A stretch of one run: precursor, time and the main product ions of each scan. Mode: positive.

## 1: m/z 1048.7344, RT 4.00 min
{"peak_mz": [986.9393, 987.6896, 987.7739, 988.6445, 988.9644, 990.6313, 1004.1693, 1048.7316, 1048.7407, 1048.7499],
 "rel_int": [5, 5, 5, 5, 5, 5, 5, 69, 100, 63]}

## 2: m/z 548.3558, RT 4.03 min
{"peak_mz": [199.1289, 548.3496, 548.3563, 548.3629],
 "rel_int": [5, 100, 72, 77]}

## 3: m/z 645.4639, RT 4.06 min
{"peak_mz": [157.0806, 645.4653],
 "rel_int": [5, 100]}

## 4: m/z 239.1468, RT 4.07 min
{"peak_mz": [89.0578, 89.0618, 89.0725, 133.0834, 133.0883, 163.0815, 177.1088, 197.0887, 221.1094, 239.1443],
 "rel_int": [6, 10, 6, 6, 20, 6, 6, 6, 3, 100]}

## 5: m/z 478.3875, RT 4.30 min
{"peak_mz": [60.0699, 88.1109, 88.1149, 478.3856, 478.3918],
 "rel_int": [5, 69, 74, 80, 100]}

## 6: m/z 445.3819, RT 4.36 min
{"peak_mz": [59.0631, 59.0696, 445.3807, 445.3867],
 "rel_int": [43, 16, 100, 77]}

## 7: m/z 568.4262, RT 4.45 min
{"peak_mz": [476.3607, 476.3761, 551.4451, 551.4617, 568.4219],
 "rel_int": [14, 14, 21, 21, 100]}

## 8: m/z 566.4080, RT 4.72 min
{"peak_mz": [59.0666, 84.0838, 548.3835, 549.4626, 566.4025, 566.4126],
 "rel_int": [5, 5, 10, 5, 58, 100]}

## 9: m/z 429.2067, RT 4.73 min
{"peak_mz": [59.0612, 429.2080],
 "rel_int": [20, 100]}

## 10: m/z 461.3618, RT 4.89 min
{"peak_mz": [221.1431, 253.2920, 318.1950, 444.2817, 444.3264, 445.1130, 452.8369, 452.8459, 452.8549, 461.3583],
 "rel_int": [10, 10, 16, 10, 10, 10, 21, 42, 42, 100]}

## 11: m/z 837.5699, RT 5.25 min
{"peak_mz": [195.1612, 775.6472, 775.8793, 783.4975, 785.9554, 793.0576, 793.7740, 837.5640, 837.5763],
 "rel_int": [5, 5, 5, 5, 5, 5, 5, 100, 67]}

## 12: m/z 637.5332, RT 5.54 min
{"peak_mz": [628.9457, 637.5249],
 "rel_int": [15, 100]}

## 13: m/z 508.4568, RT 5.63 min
{"peak_mz": [239.1463, 491.2551, 491.4148, 491.4305, 491.4399, 491.4493, 508.4513, 508.4576],
 "rel_int": [7, 7, 37, 81, 44, 17, 89, 100]}

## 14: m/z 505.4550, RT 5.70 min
{"peak_mz": [59.0622, 496.8728, 497.3800, 505.4476, 505.4603],
 "rel_int": [22, 34, 22, 77, 100]}

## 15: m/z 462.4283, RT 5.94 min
{"peak_mz": [341.0155, 429.0793, 429.0909, 445.0975, 445.1064, 445.1124, 445.1183, 445.1392, 453.8651, 462.4295],
 "rel_int": [22, 22, 39, 22, 33, 45, 100, 45, 17, 11]}

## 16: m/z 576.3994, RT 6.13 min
{"peak_mz": [59.0600, 59.0654, 177.1142, 298.3394, 338.1828, 411.9227, 471.9243, 472.8424, 576.3995, 576.4062],
 "rel_int": [5, 11, 5, 5, 5, 5, 5, 5, 100, 78]}

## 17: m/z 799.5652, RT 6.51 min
{"peak_mz": [184.0747, 781.5312, 781.5430, 781.5628, 799.5544, 799.5665, 799.5744],
 "rel_int": [5, 10, 21, 21, 58, 79, 100]}

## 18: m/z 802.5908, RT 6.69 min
{"peak_mz": [784.5633, 784.5712, 784.5870, 784.5989, 802.5812, 802.5933],
 "rel_int": [33, 16, 37, 20, 88, 100]}

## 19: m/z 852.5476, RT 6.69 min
{"peak_mz": [658.9575, 852.5365, 852.5489, 852.5571],
 "rel_int": [5, 100, 96, 81]}

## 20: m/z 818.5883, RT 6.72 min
{"peak_mz": [184.0674, 784.5748, 800.5368, 800.6008, 818.5907],
 "rel_int": [6, 13, 13, 26, 100]}

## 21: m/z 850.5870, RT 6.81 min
{"peak_mz": [790.8092, 832.5483, 832.5973, 832.6095, 850.5826, 850.5950],
 "rel_int": [13, 13, 19, 26, 100, 66]}

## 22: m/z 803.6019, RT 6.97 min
{"peak_mz": [184.0765, 413.2855, 785.5713, 803.5927, 803.6047],
 "rel_int": [9, 5, 19, 100, 67]}

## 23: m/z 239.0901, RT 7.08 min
{"peak_mz": [89.0642, 133.0814, 133.0880, 155.0435, 177.1085, 197.1023, 211.1602, 221.2331, 239.0916],
 "rel_int": [76, 100, 100, 49, 49, 49, 24, 24, 49]}

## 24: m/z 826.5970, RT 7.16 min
{"peak_mz": [643.4684, 808.5724, 826.5902, 826.5983],
 "rel_int": [32, 32, 100, 98]}

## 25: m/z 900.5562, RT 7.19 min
{"peak_mz": [623.4800, 623.4941, 623.5118, 623.5189, 883.5178, 883.5388, 883.5557, 900.5491, 900.5618],
 "rel_int": [26, 52, 41, 26, 26, 26, 30, 77, 100]}

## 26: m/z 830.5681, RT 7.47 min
{"peak_mz": [170.1221, 830.5616],
 "rel_int": [4, 100]}

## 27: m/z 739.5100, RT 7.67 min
{"peak_mz": [184.0770, 680.4276, 723.5471, 739.5012, 739.5128],
 "rel_int": [5, 10, 15, 55, 100]}

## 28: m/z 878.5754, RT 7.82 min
{"peak_mz": [601.5106, 601.5245, 731.5370, 861.5316, 861.5482, 861.5565, 878.5724],
 "rel_int": [39, 43, 17, 21, 26, 30, 100]}

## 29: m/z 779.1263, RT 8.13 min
{"peak_mz": [505.3892, 721.5835, 735.0931, 735.1888, 748.7164, 756.5811, 757.3430],
 "rel_int": [50, 100, 50, 50, 50, 50, 100]}

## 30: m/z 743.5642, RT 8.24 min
{"peak_mz": [570.5369, 571.5159, 571.5328, 571.5497, 743.5638, 743.5715],
 "rel_int": [22, 39, 100, 95, 90, 84]}

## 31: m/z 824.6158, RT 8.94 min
{"peak_mz": [766.5435, 766.5630, 766.5748, 766.5865, 824.6100, 824.6181],
 "rel_int": [55, 72, 55, 33, 100, 61]}

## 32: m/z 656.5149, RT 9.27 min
{"peak_mz": [131.0872, 285.2173, 337.2623, 337.2675, 621.4711, 639.4893, 656.5081, 656.5190],
 "rel_int": [5, 16, 16, 26, 16, 16, 100, 85]}

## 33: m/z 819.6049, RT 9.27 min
{"peak_mz": [761.5706, 761.5823, 761.6018, 804.5473, 808.5800, 819.5933, 819.6055],
 "rel_int": [20, 27, 10, 10, 17, 100, 73]}

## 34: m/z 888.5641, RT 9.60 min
{"peak_mz": [542.3162, 806.5520, 828.5363, 888.5598, 888.5766],
 "rel_int": [9, 37, 18, 73, 100]}

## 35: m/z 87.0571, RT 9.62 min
{"peak_mz": [59.0486, 59.0638, 59.0768, 69.0350, 70.0294, 87.0536, 87.0575, 87.0602],
 "rel_int": [4, 9, 4, 4, 4, 100, 87, 66]}

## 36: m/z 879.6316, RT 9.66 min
{"peak_mz": [820.5766, 821.5523, 821.5685, 821.5806, 821.5887, 821.5968, 821.6049, 879.6204, 879.6288, 879.6414],
 "rel_int": [11, 18, 62, 62, 69, 47, 43, 88, 100, 89]}

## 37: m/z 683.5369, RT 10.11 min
{"peak_mz": [337.2772, 338.2717, 666.4498, 666.5082, 681.4293, 683.5295, 683.5443],
 "rel_int": [19, 12, 25, 12, 6, 100, 63]}

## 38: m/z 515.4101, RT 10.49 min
{"peak_mz": [89.0064, 143.0111, 143.0162, 143.0196, 329.2047, 329.2098, 329.2175, 329.2226, 515.4054],
 "rel_int": [5, 8, 14, 8, 11, 19, 11, 11, 100]}

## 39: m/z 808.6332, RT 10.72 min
{"peak_mz": [750.5568, 750.5800, 750.5916, 750.6148, 782.5696, 808.6322, 808.6403],
 "rel_int": [36, 62, 54, 54, 36, 100, 94]}

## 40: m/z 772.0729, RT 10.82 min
{"peak_mz": [760.5744, 760.5861, 760.5939, 761.5800, 772.0694, 772.0812],
 "rel_int": [54, 63, 54, 54, 92, 100]}

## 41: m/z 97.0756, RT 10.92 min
{"peak_mz": [55.0550, 56.0544, 56.0618, 82.0565, 82.0744, 97.0726, 97.0768, 97.0796],
 "rel_int": [5, 20, 10, 5, 5, 35, 100, 65]}

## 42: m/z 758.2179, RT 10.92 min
{"peak_mz": [732.5928, 732.6196, 758.2093, 758.2209],
 "rel_int": [100, 74, 62, 62]}

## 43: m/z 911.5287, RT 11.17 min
{"peak_mz": [810.5574, 810.5855, 810.6016, 836.6408, 867.5513, 911.5162, 911.5290, 911.5375],
 "rel_int": [15, 25, 20, 15, 15, 100, 65, 75]}

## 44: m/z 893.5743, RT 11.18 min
{"peak_mz": [810.5854, 811.5793, 811.6035, 835.5786, 869.6582, 893.5615, 893.5784],
 "rel_int": [13, 18, 22, 13, 9, 100, 73]}

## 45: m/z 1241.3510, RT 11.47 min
{"peak_mz": [179.1249, 1219.3506, 1237.5343, 1241.3346, 1241.3545, 1241.3695],
 "rel_int": [5, 10, 11, 100, 58, 74]}

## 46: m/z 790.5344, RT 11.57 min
{"peak_mz": [788.1675, 790.5294, 790.5413],
 "rel_int": [6, 100, 41]}

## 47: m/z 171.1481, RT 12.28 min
{"peak_mz": [55.0514, 56.0529, 72.0465, 89.0714, 89.0741, 93.0499, 93.0621, 171.1468, 171.1505],
 "rel_int": [3, 3, 6, 10, 6, 3, 3, 100, 60]}

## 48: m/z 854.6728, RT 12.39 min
{"peak_mz": [796.5938, 796.6138, 796.6217, 796.6377, 854.6639, 854.6804],
 "rel_int": [49, 72, 94, 62, 100, 89]}

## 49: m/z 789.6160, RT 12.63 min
{"peak_mz": [184.0638, 727.8030, 728.6113, 729.0309, 729.8513, 772.4504, 787.1749, 787.6269, 789.6147, 789.6227],
 "rel_int": [3, 3, 3, 3, 3, 3, 3, 3, 72, 100]}

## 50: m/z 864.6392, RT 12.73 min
{"peak_mz": [178.0108, 785.6324, 864.6337, 864.6420],
 "rel_int": [2, 5, 100, 89]}

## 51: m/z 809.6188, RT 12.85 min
{"peak_mz": [384.2118, 789.6019, 789.6257, 807.6291, 809.6219, 809.6299],
 "rel_int": [8, 31, 38, 15, 69, 100]}

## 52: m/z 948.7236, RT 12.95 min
{"peak_mz": [948.5027, 948.5331, 948.5592, 948.6680, 948.6854, 948.6942, 948.7072, 948.7202, 948.7289, 948.7463],
 "rel_int": [11, 11, 11, 26, 42, 100, 54, 46, 54, 38]}

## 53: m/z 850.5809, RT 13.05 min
{"peak_mz": [546.3511, 792.6095, 850.5778],
 "rel_int": [21, 44, 100]}

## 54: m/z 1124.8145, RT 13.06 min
{"peak_mz": [781.5732, 783.6364, 1072.6686, 1081.4647, 1084.5754, 1093.9435, 1094.0743, 1121.3242, 1124.8043, 1124.8234],
 "rel_int": [5, 5, 5, 5, 5, 5, 5, 11, 100, 62]}

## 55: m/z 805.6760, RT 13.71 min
{"peak_mz": [184.0674, 805.6786, 805.6867],
 "rel_int": [10, 100, 81]}

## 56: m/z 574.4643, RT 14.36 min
{"peak_mz": [59.0636, 557.4210, 574.4585, 574.4652],
 "rel_int": [21, 7, 100, 83]}

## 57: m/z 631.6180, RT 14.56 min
{"peak_mz": [265.2698, 613.5858, 631.6144],
 "rel_int": [4, 4, 100]}

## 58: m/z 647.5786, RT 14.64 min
{"peak_mz": [367.3278, 647.5754, 647.5862],
 "rel_int": [7, 100, 51]}

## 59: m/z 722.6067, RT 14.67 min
{"peak_mz": [367.3247, 369.3448, 369.3611, 722.6076, 722.6152],
 "rel_int": [23, 80, 58, 100, 75]}

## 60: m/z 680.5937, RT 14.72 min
{"peak_mz": [369.3422, 369.3639, 663.5642, 680.5961, 680.6035],
 "rel_int": [11, 9, 8, 100, 56]}

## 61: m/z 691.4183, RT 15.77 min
{"peak_mz": [301.1331, 301.1380, 301.1453, 413.2544, 413.2601, 413.2659, 413.2745, 691.4163, 691.4236],
 "rel_int": [20, 35, 28, 55, 63, 78, 51, 100, 65]}

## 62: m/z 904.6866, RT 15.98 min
{"peak_mz": [904.6539, 904.6709, 904.6837, 904.6921, 904.7091, 904.7219, 904.7771, 904.8069, 904.8281, 904.8366],
 "rel_int": [39, 100, 77, 77, 66, 60, 27, 60, 44, 60]}

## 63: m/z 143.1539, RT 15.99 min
{"peak_mz": [55.0618, 59.0614, 84.0788, 84.0853, 84.0905, 101.0359, 101.1055, 143.1510, 143.1543, 143.1577],
 "rel_int": [10, 20, 30, 30, 20, 10, 60, 100, 90, 90]}

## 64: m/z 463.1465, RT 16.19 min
{"peak_mz": [179.0284, 341.0190, 430.0819, 430.0936, 446.1097, 446.1277, 446.1336, 463.1420, 463.1481],
 "rel_int": [24, 18, 35, 35, 47, 64, 35, 41, 100]}

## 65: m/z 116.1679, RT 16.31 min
{"peak_mz": [72.0821, 74.0980],
 "rel_int": [6, 100]}

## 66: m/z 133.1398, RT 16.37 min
{"peak_mz": [86.0989, 86.1041, 87.0968, 87.1008, 87.1034, 87.1060, 90.0889, 101.1111, 133.1373, 133.1405],
 "rel_int": [9, 6, 6, 25, 11, 11, 6, 6, 46, 100]}

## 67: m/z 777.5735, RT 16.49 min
{"peak_mz": [59.0644, 777.5663, 777.5742, 777.5821],
 "rel_int": [5, 100, 66, 39]}

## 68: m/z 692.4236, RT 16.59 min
{"peak_mz": [301.1428, 413.2516, 413.2602, 413.2688, 413.2774, 414.2546, 414.2603, 414.2805, 692.4165, 692.4314],
 "rel_int": [20, 20, 45, 25, 30, 25, 50, 25, 100, 75]}

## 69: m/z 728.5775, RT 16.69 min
{"peak_mz": [711.5381, 728.5684, 728.5760, 728.5875],
 "rel_int": [8, 37, 63, 100]}

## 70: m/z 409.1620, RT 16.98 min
{"peak_mz": [59.0624, 179.0322, 244.9522, 250.1830, 268.9992, 327.2234, 351.1753, 392.2769, 409.1582, 409.1667],
 "rel_int": [14, 9, 9, 9, 9, 9, 9, 9, 100, 57]}

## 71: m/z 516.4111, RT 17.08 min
{"peak_mz": [327.2540, 330.2154, 458.2898, 458.3019, 458.3079, 516.4102, 516.4166],
 "rel_int": [24, 24, 24, 29, 29, 100, 88]}

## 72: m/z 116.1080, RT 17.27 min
{"peak_mz": [72.0836, 74.0996],
 "rel_int": [6, 100]}

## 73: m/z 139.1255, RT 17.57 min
{"peak_mz": [66.9691, 70.0279, 79.0505, 80.9651, 83.0532, 83.0597, 95.0667, 97.0803, 139.1225, 139.1258],
 "rel_int": [5, 5, 5, 5, 11, 5, 5, 11, 100, 67]}

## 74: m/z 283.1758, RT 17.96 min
{"peak_mz": [84.0812, 88.1136, 89.0618, 143.1525, 155.0737, 157.0682, 163.0760, 176.1249, 177.1144, 283.1774],
 "rel_int": [8, 8, 16, 8, 8, 8, 8, 8, 16, 100]}

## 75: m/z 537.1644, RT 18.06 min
{"peak_mz": [147.0655, 281.0514, 282.0447, 504.1003, 520.1314, 520.1378, 535.4910, 535.5009, 537.1598],
 "rel_int": [2, 4, 9, 11, 4, 9, 2, 4, 100]}

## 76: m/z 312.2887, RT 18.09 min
{"peak_mz": [59.0624, 245.2129, 263.2299, 263.2367, 263.2459, 295.2484, 295.2557, 295.2630, 295.2678, 312.2898],
 "rel_int": [4, 9, 9, 17, 13, 9, 22, 13, 17, 100]}

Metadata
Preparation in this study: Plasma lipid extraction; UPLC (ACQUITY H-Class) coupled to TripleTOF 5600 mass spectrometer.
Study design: Plasma lipidomics of women with cervical intraepithelial neoplasia grades 1 and 2/3, cervical cancer, and healthy controls. The study asks how plasma lipids change along progression from normal to precancer to cancer.
Run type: pooled QC
Project: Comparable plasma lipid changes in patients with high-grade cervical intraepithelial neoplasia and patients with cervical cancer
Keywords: Cervical cancer, Lipid metabolism
MassIVE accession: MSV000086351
